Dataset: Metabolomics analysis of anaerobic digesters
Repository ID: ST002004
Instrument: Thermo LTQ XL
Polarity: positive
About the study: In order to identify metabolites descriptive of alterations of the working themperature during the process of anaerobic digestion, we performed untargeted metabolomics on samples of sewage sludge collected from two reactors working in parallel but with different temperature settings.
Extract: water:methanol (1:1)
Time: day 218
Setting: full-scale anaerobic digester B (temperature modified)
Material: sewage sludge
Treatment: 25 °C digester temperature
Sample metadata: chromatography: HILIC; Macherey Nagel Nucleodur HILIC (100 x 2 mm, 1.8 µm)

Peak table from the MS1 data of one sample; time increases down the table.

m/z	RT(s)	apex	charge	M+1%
165.109	790	1.4e5	-	-
311.095	790	1.5e4	-	-
346.163	790	1.1e4	-	-
234.917	790	8.0e3	-	-
112.895	790	2.7e4	-	-
594.203	790	1.1e4	-	-
166.106	791	9.8e4	-	-
463.302	791	4.1e4	-	-
286.129	791	9.6e3	-	-
105.042	792	5.0e4	-	-
158.984	792	9.9e3	-	-
112.896	793	2.3e4	-	-
59.061	793	1.9e4	-	-
398.001	793	9.4e3	-	-
306.263	794	1.1e4	-	-
206.046	794	9.2e3	-	-
165.109	795	1.7e5	-	-
150.094	795	1.6e4	-	-
98.975	795	1.6e4	-	-
455.347	795	1.2e4	-	-
546.399	795	1.2e4	-	-
269.099	795	9.8e3	-	-
82.026	796	1.2e4	-	-
305.156	796	1.2e4	-	-
214.083	796	1.1e4	-	-
316.985	797	1.7e4	-	-
130.058	797	8.8e3	-	-
326.068	798	4.5e4	-	-
222.152	798	1.5e4	-	-
123.091	798	3.2e5	-	-
268.102	798	2.3e4	-	-
104.107	799	3.6e4	-	-
60.044	799	9.9e3	-	-
286.100	799	9.8e3	-	-
200.026	799	9.4e3	-	-
74.096	800	1.2e5	-	-
288.117	800	1.5e4	-	-
80.947	800	1.4e4	-	-
274.274	800	1.1e4	-	-
286.127	800	1.0e4	-	-
88.075	801	1.1e5	-	-
246.206	801	2.0e4	-	-
60.045	801	8.5e3	-	-
261.130	801	8.3e3	-	-
117.113	802	1.4e4	-	-
112.895	803	2.3e4	-	-
104.992	804	3.8e5	-	-
123.091	804	3.4e5	-	-
268.103	804	2.4e4	-	-
239.106	804	1.8e4	-	-
435.250	805	2.1e4	-	-
286.120	806	3.8e4	-	-
268.098	806	1.6e4	-	-
60.057	806	1.2e4	-	-
207.159	806	1.2e4	-	-
611.354	806	1.1e4	-	-
158.912	807	8.2e3	-	-
420.280	808	1.0e4	-	-
165.109	809	2.4e5	-	-
192.141	809	1.1e5	1	10
309.098	809	3.7e4	-	-
112.895	809	2.1e4	-	-
524.305	809	1.3e4	-	-
59.061	809	9.4e3	-	-
234.917	809	8.4e3	-	-
96.921	810	2.8e4	-	-
118.086	810	2.3e4	-	-
288.117	810	2.2e4	-	-
306.263	810	9.0e3	-	-
200.018	812	2.5e4	-	-
200.028	813	1.9e4	-	-
193.142	813	9.7e3	-	-
196.952	814	3.9e5	-	-
180.978	814	3.8e5	1	4
384.082	814	4.0e4	-	-
98.975	814	2.9e4	-	-
165.050	814	9.8e3	-	-
81.044	814	8.8e3	-	-
218.033	814	4.1e5	-	-
131.117	814	7.5e4	-	-
496.956	814	1.2e4	-	-
222.005	815	8.6e4	-	-
278.955	815	8.0e4	-	-
420.970	815	1.4e4	-	-
284.085	815	1.4e4	-	-
261.047	815	1.1e4	-	-
339.971	815	9.3e3	-	-
81.520	815	8.8e3	-	-
201.020	815	8.8e3	-	-
305.087	815	8.1e3	-	-
240.999	816	1.1e5	-	-
309.098	816	2.9e4	-	-
277.477	816	1.0e4	-	-
159.015	816	9.9e3	-	-
200.945	816	8.7e3	-	-
98.918	816	8.1e3	-	-
105.042	817	3.1e4	-	-
167.110	817	1.3e4	-	-
324.061	817	1.1e4	-	-
168.123	817	7.8e3	-	-
165.109	818	2.7e5	-	-
199.039	818	2.3e5	-	-
286.107	818	2.3e4	-	-
200.014	818	1.5e4	-	-
200.031	818	1.4e4	-	-
356.472	818	1.0e4	-	-
508.331	818	9.9e3	-	-
147.097	818	8.2e3	-	-
158.012	819	2.0e5	-	-
141.005	819	2.2e4	-	-
455.347	819	1.2e4	-	-
177.007	819	1.0e4	-	-
98.975	820	4.7e4	-	-
146.099	820	1.3e4	-	-
200.019	821	4.8e4	-	-
325.069	821	2.2e4	-	-
77.004	821	9.8e3	-	-
274.187	822	1.9e4	-	-
200.013	822	1.4e4	-	-
82.026	822	1.3e4	-	-
155.154	822	9.6e3	-	-
193.143	822	8.5e3	-	-
243.287	823	1.2e4	-	-
464.305	823	1.1e4	-	-
191.022	823	9.7e3	-	-
192.052	823	9.6e3	-	-
180.987	823	8.2e3	-	-
286.122	824	1.3e4	-	-
143.994	824	1.2e4	-	-
207.158	825	1.1e4	-	-
480.280	825	1.1e4	-	-
257.967	825	8.2e3	-	-
256.950	826	1.4e4	-	-
158.984	827	2.0e4	-	-
80.993	827	1.4e4	-	-
199.941	827	8.6e3	-	-
326.067	828	2.5e4	-	-
309.098	828	2.1e4	-	-
551.354	828	1.3e4	-	-
286.108	828	1.2e4	-	-
262.042	828	1.1e4	-	-
524.305	828	1.0e4	-	-
139.992	828	8.6e3	-	-
286.106	829	1.4e4	-	-
123.091	830	3.7e5	-	-
96.921	830	1.9e4	-	-
496.956	830	1.3e4	-	-
325.072	831	2.5e4	-	-
200.042	831	1.5e4	-	-
546.399	831	1.0e4	-	-
167.110	831	1.0e4	-	-
370.295	832	1.5e4	-	-
286.119	833	3.3e4	-	-
260.196	833	2.6e4	-	-
177.007	833	1.2e4	-	-
611.355	833	1.1e4	-	-
256.940	833	1.0e4	-	-
159.015	833	9.7e3	-	-
104.107	834	2.5e4	-	-
123.091	835	3.5e5	-	-
151.096	835	1.9e4	-	-
165.109	836	2.7e5	1	6
158.012	836	2.2e5	-	-
146.099	836	1.3e4	-	-
101.071	837	4.5e4	-	-
164.104	837	3.6e4	-	-
325.072	837	3.0e4	-	-
131.162	837	9.4e3	-	-
261.047	837	8.2e3	-	-
287.116	838	9.2e4	-	-
331.233	838	1.0e4	-	-
107.030	838	8.3e3	-	-
158.996	838	3.5e5	-	-
356.472	838	1.1e4	-	-
155.154	838	9.1e3	-	-
158.000	838	8.6e3	-	-
180.987	839	8.2e3	-	-
326.067	840	2.7e4	-	-
98.975	840	2.4e4	-	-
104.107	840	2.2e4	-	-
98.975	841	3.7e4	-	-
277.477	841	1.3e4	-	-
449.215	841	1.2e4	-	-
176.139	842	2.4e4	-	-
414.321	842	1.6e4	-	-
166.106	843	1.8e5	-	-
287.116	843	1.0e5	-	-
309.098	843	1.9e4	-	-
436.944	843	1.5e4	-	-
420.970	843	1.2e4	-	-
286.120	844	1.5e4	-	-
572.942	844	1.5e4	-	-
143.994	844	1.2e4	-	-
508.331	844	1.1e4	-	-
164.106	845	7.3e4	-	-
64.016	845	1.5e4	-	-
130.158	846	8.8e4	-	-
200.019	846	3.6e4	-	-
105.042	846	2.2e4	-	-
223.010	846	8.0e3	-	-
74.096	846	1.2e5	-	-
193.142	846	9.0e3	-	-
240.015	847	2.1e4	-	-
199.001	847	1.4e4	-	-
168.122	847	1.0e4	-	-
139.990	847	9.4e3	-	-
164.117	848	2.6e4	-	-
360.958	848	8.5e3	-	-
199.941	848	8.4e3	-	-
98.975	849	4.2e4	-	-
309.099	851	1.4e4	-	-
158.984	853	2.7e4	-	-
77.071	853	2.3e4	-	-
200.013	853	1.6e4	-	-
243.287	853	1.2e4	-	-
207.159	853	1.2e4	-	-
301.984	853	1.1e4	-	-
192.052	853	9.8e3	-	-
200.018	854	4.2e4	-	-
164.140	854	1.8e4	-	-
310.091	854	1.3e4	-	-
105.042	854	3.1e4	-	-
325.072	854	2.0e4	-	-
60.057	854	1.2e4	-	-
257.968	854	1.0e4	-	-
130.059	854	1.0e4	-	-
496.956	854	9.4e3	-	-
59.059	855	3.0e4	-	-
326.067	855	2.6e4	-	-
200.030	855	2.2e4	-	-
317.989	855	1.6e4	-	-
155.154	855	1.3e4	-	-
139.991	855	1.3e4	-	-
611.354	855	1.1e4	-	-
546.398	855	1.1e4	-	-
199.982	855	8.7e3	-	-
131.162	855	7.9e3	-	-
164.116	856	3.0e4	-	-
165.115	856	1.7e4	-	-
61.047	856	1.1e4	-	-
98.965	856	1.0e4	-	-
162.989	856	8.3e3	-	-
223.009	856	8.1e3	-	-
196.952	857	3.4e5	-	-
164.106	858	8.4e4	-	-
436.944	858	9.2e3	-	-
98.975	859	4.0e4	-	-
164.117	859	3.6e4	-	-
200.014	859	1.6e4	-	-
286.108	859	1.3e4	-	-
185.021	859	1.2e4	-	-
199.180	859	8.6e3	-	-
201.020	859	8.1e3	-	-
164.079	860	1.5e4	-	-
200.063	860	8.1e3	-	-
356.471	860	7.8e3	-	-
118.086	862	3.2e4	-	-
96.921	862	2.1e4	-	-
164.096	862	9.7e3	-	-
164.124	862	8.4e3	-	-
83.060	862	8.3e3	-	-
200.019	863	5.3e4	-	-
175.118	863	5.0e4	-	-
59.059	863	4.2e4	-	-
301.008	863	2.4e4	-	-
286.106	863	2.2e4	-	-
124.024	863	1.0e4	-	-
296.927	863	8.5e3	-	-
164.107	864	1.0e5	-	-
81.987	864	5.9e4	-	-
98.975	864	3.4e4	-	-
142.034	864	1.5e4	-	-
143.994	865	1.0e4	-	-
184.045	866	1.2e5	-	-
300.024	866	1.1e4	-	-
165.109	867	2.6e5	-	-
183.061	867	7.0e4	-	-
165.050	867	5.6e4	-	-
104.992	868	3.7e4	-	-
202.056	868	2.9e4	-	-
237.979	868	2.1e4	-	-
114.091	868	1.9e4	-	-
164.120	868	1.5e4	-	-
158.984	869	2.2e4	-	-
256.952	869	2.1e4	-	-
185.046	869	1.6e4	-	-
146.980	869	1.2e4	-	-
60.045	869	1.1e4	-	-
100.112	869	8.1e3	-	-
282.013	870	2.8e4	-	-
256.939	870	1.1e4	-	-
98.000	870	1.1e4	-	-
268.103	870	1.0e4	-	-
305.087	870	9.2e3	-	-
101.071	870	5.1e4	-	-
98.975	870	2.8e4	-	-
325.072	870	2.2e4	-	-
326.067	870	1.9e4	-	-
200.029	870	1.5e4	-	-
158.988	870	1.2e4	-	-
274.273	870	1.2e4	-	-
287.117	871	8.2e4	-	-
201.020	871	1.5e4	-	-
464.306	871	1.3e4	-	-
165.013	871	1.0e4	-	-
420.280	871	8.9e3	-	-
120.966	872	9.5e4	-	-
286.107	872	1.2e4	-	-
217.104	872	1.1e4	-	-
458.346	873	2.5e4	-	-
146.093	873	2.3e4	-	-
246.181	873	1.6e4	-	-
243.287	873	9.8e3	-	-
96.922	873	8.3e3	-	-
157.998	873	8.3e3	-	-
164.102	874	2.6e4	-	-
201.072	874	1.6e4	-	-
524.305	874	9.6e3	-	-
158.012	875	2.7e5	-	-
307.488	875	1.9e4	-	-
200.011	875	9.0e3	-	-
166.114	876	2.2e4	-	-
290.512	876	1.4e4	-	-
107.031	877	1.2e4	-	-
197.960	877	1.0e4	-	-
356.939	877	9.0e3	-	-
286.120	878	2.0e4	-	-
198.185	878	3.3e4	-	-
186.042	878	1.4e4	-	-
192.544	878	9.0e3	-	-
193.143	878	9.0e3	-	-
223.010	879	1.6e4	-	-
261.047	879	1.5e4	-	-
262.042	879	1.3e4	-	-
139.991	879	1.2e4	-	-
218.974	879	9.7e3	-	-
200.019	880	6.7e4	-	-
200.026	880	6.7e4	-	-
208.557	880	1.6e4	-	-
219.022	880	1.0e4	-	-
146.099	881	1.2e4	-	-
164.140	881	1.1e4	-	-
256.945	882	1.4e4	-	-
200.008	882	1.2e4	-	-
221.021	882	1.2e4	-	-
124.087	882	8.3e3	-	-
81.520	883	3.6e4	-	-
219.037	883	3.3e4	-	-
358.012	883	2.9e4	-	-
277.478	883	2.2e4	-	-
200.105	883	1.2e4	-	-
199.039	884	4.1e5	-	-
317.989	884	2.7e4	-	-
356.472	884	2.4e4	-	-
241.528	884	2.4e4	-	-
201.026	885	2.9e5	1	10
257.967	885	2.2e4	-	-
590.426	885	8.9e3	-	-
131.162	885	8.4e3	-	-
297.991	886	3.8e5	-	-
204.015	886	6.5e4	-	-
202.019	886	2.4e4	-	-
320.978	886	1.8e4	-	-
185.021	886	1.5e4	-	-
199.941	886	1.1e4	-	-
194.720	886	1.1e4	-	-
181.032	886	1.1e4	-	-
338.967	886	9.5e4	-	-
241.049	886	6.5e4	-	-
98.975	886	5.9e4	-	-
218.996	886	3.4e4	-	-
256.964	887	2.7e5	-	-
316.001	887	7.6e4	-	-
435.250	887	2.7e4	-	-
143.994	887	1.8e4	-	-
301.983	887	1.5e4	-	-
512.930	887	1.3e4	-	-
391.225	887	1.0e4	-	-
165.109	888	2.9e5	1	5
256.973	888	1.0e5	1	13
217.049	888	6.4e4	-	-
268.097	888	2.3e4	-	-
391.284	888	1.9e4	-	-
150.094	888	1.7e4	-	-
222.026	888	1.4e4	-	-
452.918	888	1.2e4	-	-
237.979	889	3.1e4	-	-
114.091	889	2.0e4	-	-
146.095	889	1.5e4	-	-
139.990	889	1.4e4	-	-
243.287	889	1.1e4	-	-
480.280	889	1.1e4	-	-
98.965	889	8.4e3	-	-
414.953	890	6.0e4	-	-
164.080	890	1.8e4	-	-
139.987	890	1.0e4	-	-
199.982	891	1.3e4	-	-
167.110	891	1.1e4	-	-
290.512	891	1.0e4	-	-
197.960	891	1.0e4	-	-
